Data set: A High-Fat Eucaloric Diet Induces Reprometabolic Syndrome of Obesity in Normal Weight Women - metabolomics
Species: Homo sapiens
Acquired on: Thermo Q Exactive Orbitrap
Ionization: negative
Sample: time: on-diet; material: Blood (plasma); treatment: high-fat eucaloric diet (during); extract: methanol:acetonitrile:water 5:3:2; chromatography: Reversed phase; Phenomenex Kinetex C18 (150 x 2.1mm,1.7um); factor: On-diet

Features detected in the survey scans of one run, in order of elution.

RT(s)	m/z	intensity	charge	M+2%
230	479.298	4.6e4	-	-
230	694.394	4.4e4	-	-
230	221.121	1.1e5	-	-
230	117.931	6.5e4	-	-
230	278.963	5.9e4	-	-
230	176.894	5.1e4	-	-
230	114.055	5.1e4	-	-
230	293.016	3.6e4	-	-
230	240.077	3.3e4	-	-
230	156.004	3.0e4	-	-
230	235.974	4.0e5	-	-
230	271.941	1.0e5	-	-
230	215.009	9.3e4	-	-
230	171.047	6.4e4	-	-
230	168.042	4.8e4	-	-
230	178.965	4.2e4	-	-
231	239.078	3.8e5	-	-
231	119.033	3.5e5	-	-
231	187.097	1.9e5	-	-
231	344.006	1.0e5	-	-
231	233.867	7.9e4	-	-
231	145.032	7.9e4	-	-
231	198.931	7.5e4	-	-
231	480.310	4.8e4	-	-
231	622.334	4.5e4	-	-
231	213.085	4.3e4	-	-
231	199.850	3.9e4	-	-
231	171.498	3.7e4	-	-
231	93.000	3.5e4	-	-
231	161.913	1.6e5	-	-
231	145.061	1.1e5	-	-
231	608.320	1.1e5	-	-
231	88.039	7.5e4	-	-
231	124.059	5.8e4	-	-
231	211.919	5.4e4	-	-
231	325.185	4.5e4	-	-
231	138.970	4.5e4	-	-
231	116.941	4.4e4	-	-
231	316.779	4.2e4	-	-
231	365.219	4.1e4	-	-
231	288.948	3.8e4	-	-
231	218.104	3.4e4	-	-
231	174.933	1.1e5	-	-
231	116.893	9.7e4	-	-
231	134.896	5.9e4	-	-
231	112.936	4.9e4	-	-
231	99.007	4.4e4	-	-
231	174.107	3.8e4	-	-
231	98.043	3.7e4	-	-
231	243.100	3.7e4	-	-
231	171.077	3.7e4	-	-
232	201.135	1.1e5	-	-
232	130.964	5.6e4	-	-
232	116.936	4.9e4	-	-
232	90.008	1.1e5	-	-
232	158.054	3.8e4	-	-
232	164.065	3.6e4	-	-
232	115.014	3.5e4	-	-
233	175.861	3.2e4	-	-
233	612.262	9.6e4	1	-
233	143.070	8.0e4	-	-
233	116.070	6.3e4	-	-
233	239.105	6.1e4	-	-
233	172.070	5.9e4	-	-
233	237.089	5.3e4	-	-
233	227.105	4.5e4	-	-
233	131.060	4.4e4	-	-
233	224.094	4.0e4	-	-
233	171.138	4.0e4	-	-
233	102.018	3.7e4	-	-
233	295.831	3.7e4	-	-
233	179.093	3.5e4	-	-
233	220.960	3.7e5	-	-
233	389.310	3.6e5	1	-
233	160.938	3.2e5	-	-
233	375.294	3.1e5	1	-
233	221.958	2.5e5	-	-
233	177.967	2.4e5	-	-
233	131.081	2.3e5	-	-
233	163.952	2.2e5	-	-
233	207.942	2.1e5	-	-
233	257.925	2.1e5	-	-
233	73.028	1.6e5	-	-
233	299.099	1.6e5	-	-
233	222.955	1.6e5	-	-
233	103.002	1.5e5	-	-
233	110.071	1.3e5	-	-
233	219.851	1.1e5	-	-
233	137.891	1.1e5	-	-
233	281.249	1.1e5	-	-
233	208.940	1.0e5	-	-
233	232.869	9.5e4	-	-
233	452.279	9.4e4	-	-
233	116.948	9.3e4	-	-
233	105.018	9.2e4	-	-
233	156.000	8.4e4	-	-
233	240.982	8.1e4	-	-
233	171.102	7.5e4	-	-
233	85.028	6.4e4	-	-
233	147.920	6.0e4	-	-
233	157.086	6.0e4	-	-
233	196.062	5.6e4	-	-
233	126.055	4.9e4	-	-
233	254.997	4.9e4	-	-
233	146.024	4.7e4	-	-
233	175.079	4.5e4	-	-
233	242.176	4.5e4	-	-
233	199.073	4.2e4	-	-
233	117.923	4.2e4	-	-
233	325.912	4.2e4	-	-
233	137.966	3.9e4	-	-
233	127.039	3.8e4	-	-
233	290.964	3.6e4	-	-
233	134.059	3.4e4	-	-
233	119.961	3.1e4	-	-
234	243.909	2.9e5	-	-
234	206.944	2.5e5	-	-
234	115.039	1.9e5	-	-
234	162.933	1.3e5	-	-
234	130.086	1.2e5	-	-
234	94.040	1.2e5	-	-
234	192.928	1.0e5	-	-
234	193.926	1.0e5	-	-
234	228.064	9.6e4	-	-
234	176.970	9.4e4	-	-
234	188.009	9.0e4	-	-
234	92.032	8.2e4	-	-
234	174.863	7.4e4	-	-
234	116.894	7.1e4	-	-
234	104.034	7.1e4	-	-
234	290.894	5.2e4	-	-
234	168.042	5.1e4	-	-
234	276.948	5.0e4	-	-
234	149.054	4.9e4	-	-
234	299.045	4.6e4	-	-
234	200.057	4.6e4	-	-
234	84.989	4.5e4	-	-
234	236.878	4.4e4	-	-
234	311.896	4.2e4	-	-
234	218.992	4.0e4	-	-
234	274.932	3.8e4	-	-
234	85.039	3.8e4	-	-
234	170.046	3.5e4	-	-
234	229.084	3.5e4	-	-
234	108.038	3.4e4	-	-
234	153.030	3.3e4	-	-
234	214.109	2.8e4	-	-
234	288.948	2.8e4	-	-
234	131.035	3.5e5	-	-
234	275.881	8.4e4	-	-
234	135.038	4.4e4	-	-
234	226.966	4.3e4	-	-
234	149.071	3.6e4	-	-
234	232.084	2.7e4	-	-
235	292.946	5.3e4	-	-
235	125.071	5.2e4	-	-
235	112.998	3.4e4	-	-
235	144.976	2.8e4	-	-
235	234.920	1.2e5	-	-
235	274.879	7.5e4	-	-
235	300.912	4.3e4	-	-
235	240.945	4.2e4	-	-
235	162.930	3.1e4	-	-
236	98.971	7.0e4	-	-
236	255.100	3.3e4	-	-
236	118.923	3.8e5	-	-
236	276.874	1.2e5	-	-
236	214.073	6.7e4	-	-
236	117.066	6.3e4	-	-
236	242.942	3.7e4	-	-
236	208.934	3.2e4	-	-
236	242.105	2.8e4	-	-
236	176.949	1.2e5	-	-
236	292.891	4.0e4	-	-
236	132.978	3.2e4	-	-
236	213.078	3.0e4	-	-
237	312.899	4.0e4	-	-
237	90.932	3.2e4	-	-
237	175.861	2.4e4	-	-
237	98.954	7.9e4	-	-
237	162.967	6.0e4	-	-
237	117.931	4.9e4	-	-
237	129.018	2.7e4	-	-
238	146.922	1.4e5	-	-
238	149.936	1.3e5	-	-
238	194.923	4.5e4	-	-
238	233.924	3.4e4	-	-
238	104.928	2.2e4	-	-
238	183.934	2.1e4	-	-
238	116.941	3.1e4	-	-
238	131.016	2.4e4	-	-
238	173.008	2.0e4	-	-
239	199.919	5.9e4	-	-
239	278.930	4.3e4	-	-
239	215.846	3.7e4	-	-
239	116.935	3.6e4	-	-
239	118.943	3.3e4	-	-
239	196.885	2.2e5	-	-
239	117.003	1.9e4	-	-
239	316.890	6.4e4	-	-
239	138.889	3.5e4	-	-
239	119.932	2.4e4	-	-
240	199.883	2.6e4	-	-
242	188.949	3.6e4	-	-
242	211.073	3.3e4	-	-
242	218.104	3.1e4	-	-
242	206.068	2.6e4	-	-
242	226.073	2.5e4	-	-
242	218.852	1.6e5	-	-
242	117.931	3.9e4	-	-
242	76.986	3.4e4	-	-
242	111.038	2.8e4	-	-
242	92.013	2.6e4	-	-
243	214.859	2.8e5	-	-
243	200.858	2.1e5	-	-
243	292.837	1.8e5	-	-
243	317.779	8.7e4	-	-
243	154.974	7.7e4	-	-
243	234.820	6.7e4	-	-
243	201.858	5.3e4	-	-
243	299.776	4.7e4	-	-
243	123.901	4.2e4	-	-
243	276.821	3.5e4	-	-
243	206.961	3.3e4	-	-
243	171.946	3.3e4	-	-
243	121.003	2.8e4	-	-
243	125.928	2.8e4	-	-
243	173.997	2.7e4	-	-
243	228.089	6.0e4	-	-
243	296.829	1.5e5	1	-
243	314.785	3.9e4	-	-
244	196.894	9.1e4	-	-
244	316.779	2.6e5	-	-
244	197.903	8.8e4	-	-
244	336.796	8.0e4	-	-
244	148.918	6.0e4	-	-
244	242.911	4.6e4	-	-
244	341.796	4.0e4	-	-
244	201.904	3.5e4	-	-
244	318.778	3.0e4	-	-
244	135.894	3.3e5	-	-
244	132.899	1.7e5	-	-
244	338.795	1.5e5	-	-
244	334.798	1.3e5	-	-
244	199.850	8.1e4	-	-
244	276.879	4.5e4	-	-
244	131.070	4.3e4	-	-
244	255.100	4.0e4	-	-
244	300.900	3.8e4	-	-
244	229.084	3.7e4	-	-
244	160.917	3.5e4	-	-
244	242.105	3.4e4	-	-
244	288.899	3.4e4	-	-
244	178.073	3.2e4	-	-
244	171.077	3.1e4	-	-
244	241.084	3.1e4	-	-
244	153.913	3.0e4	-	-
244	156.943	3.0e4	-	-
244	143.915	2.9e4	-	-
244	233.924	2.7e4	-	-
245	112.998	2.8e4	-	-
245	116.893	4.4e4	-	-
245	199.073	3.4e4	-	-
245	186.067	3.0e4	-	-
245	145.040	3.0e4	-	-
245	112.050	9.8e4	-	-
245	168.077	7.8e4	-	-
245	84.021	4.1e4	-	-
245	243.100	2.9e4	-	-
246	217.073	5.7e4	-	-
246	167.056	4.8e4	-	-
246	146.046	3.6e4	-	-
246	116.936	3.4e4	-	-
246	262.819	3.1e4	-	-
246	174.946	2.4e5	-	-
246	94.003	6.2e4	-	-
246	114.935	5.6e4	-	-
246	113.071	4.8e4	-	-
246	150.889	4.2e4	-	-
246	165.934	3.5e4	-	-
246	142.050	3.0e4	-	-
247	98.043	4.0e4	-	-
247	94.028	1.1e5	-	-
247	78.958	1.1e5	-	-
247	242.930	6.1e4	-	-
247	106.043	3.7e4	-	-
247	234.885	2.7e4	-	-
247	96.027	2.5e4	-	-
247	130.982	2.4e5	1	-
247	340.796	1.8e5	-	-
247	209.961	1.5e5	-	-
247	144.998	1.5e5	-	-
247	285.990	1.2e5	-	-
247	339.796	1.0e5	-	-
247	223.976	9.9e4	-	-
247	207.088	5.5e4	-	-
247	200.057	4.5e4	-	-
247	108.044	4.4e4	-	-
247	218.068	4.2e4	-	-
247	148.949	3.9e4	-	-
247	286.998	3.7e4	-	-
247	238.989	3.5e4	-	-
247	171.102	3.1e4	-	-
247	300.900	3.1e4	-	-
247	246.100	2.5e4	-	-
248	121.039	3.9e5	-	-
248	240.933	2.8e5	-	-
248	116.923	2.0e5	-	-
248	139.050	1.9e5	-	-
248	236.992	1.7e5	-	-
248	160.051	1.7e5	-	-
248	159.978	1.6e5	-	-
248	337.797	1.3e5	-	-
248	126.030	1.2e5	-	-
248	230.909	1.1e5	-	-
248	112.039	1.1e5	-	-
248	137.046	1.0e5	-	-
248	90.008	1.0e5	-	-
248	254.949	9.9e4	-	-
248	114.987	9.2e4	-	-
248	342.799	8.5e4	-	-
248	169.061	8.1e4	-	-
248	176.046	8.0e4	-	-
248	184.903	7.8e4	-	-
248	117.020	6.8e4	-	-
248	203.057	6.2e4	-	-
248	172.051	5.9e4	-	-
248	147.030	5.8e4	-	-
248	241.933	5.4e4	-	-
248	232.084	5.1e4	-	-
248	177.041	5.0e4	-	-
248	164.934	4.8e4	-	-
248	182.961	4.8e4	-	-
248	181.072	4.8e4	-	-
248	176.057	4.7e4	-	-
248	262.881	4.5e4	-	-
248	208.072	4.4e4	-	-
248	206.068	4.2e4	-	-
248	163.050	4.2e4	-	-
248	199.062	4.1e4	-	-
248	180.041	4.0e4	-	-
248	220.084	3.8e4	-	-
248	185.046	3.5e4	-	-
248	92.013	3.3e4	-	-
248	244.084	3.3e4	-	-
248	189.041	3.1e4	-	-
248	195.088	3.0e4	-	-
248	170.046	3.0e4	-	-
248	152.045	2.1e5	-	-
248	210.958	2.0e5	-	-
248	166.061	1.7e5	-	-
248	161.046	1.6e5	-	-
248	189.007	1.2e5	-	-
248	179.057	1.2e5	-	-
248	193.072	1.2e5	-	-
248	244.924	1.0e5	-	-
248	135.019	8.7e4	-	-
248	194.981	8.6e4	-	-
248	66.008	7.7e4	-	-
248	132.019	6.2e4	-	-
248	256.927	5.4e4	-	-
248	196.072	4.8e4	-	-
248	117.003	4.0e4	-	-
248	221.068	3.9e4	-	-
248	156.962	3.4e4	-	-
248	149.071	3.3e4	-	-
248	231.909	3.2e4	-	-
248	140.939	3.2e4	-	-
248	102.987	3.1e4	-	-
248	164.057	3.1e4	-	-
248	123.030	3.7e4	-	-
249	153.066	4.9e4	-	-
249	260.818	2.8e4	-	-
249	322.942	3.2e4	-	-
249	165.934	2.8e4	-	-
249	174.991	2.2e5	-	-
249	127.050	2.2e5	-	-
249	119.024	2.0e5	-	-
249	242.873	1.3e5	-	-
249	274.884	7.3e4	-	-
249	158.035	6.2e4	-	-
249	124.039	5.8e4	-	-
249	129.003	5.7e4	-	-
249	137.054	5.1e4	-	-
249	336.957	3.7e4	-	-
249	108.027	3.7e4	-	-
249	198.918	3.3e4	-	-
249	164.944	3.0e4	-	-
249	139.014	2.8e4	-	-
250	224.974	1.2e5	-	-
250	149.035	7.9e4	-	-
250	194.056	6.3e4	-	-
250	122.024	5.1e4	-	-
250	189.974	5.1e4	-	-
250	139.061	4.6e4	-	-
250	179.093	4.1e4	-	-
250	140.034	3.6e4	-	-
250	204.904	4.5e4	-	-
251	140.045	2.7e5	-	-
251	88.987	1.8e5	-	-
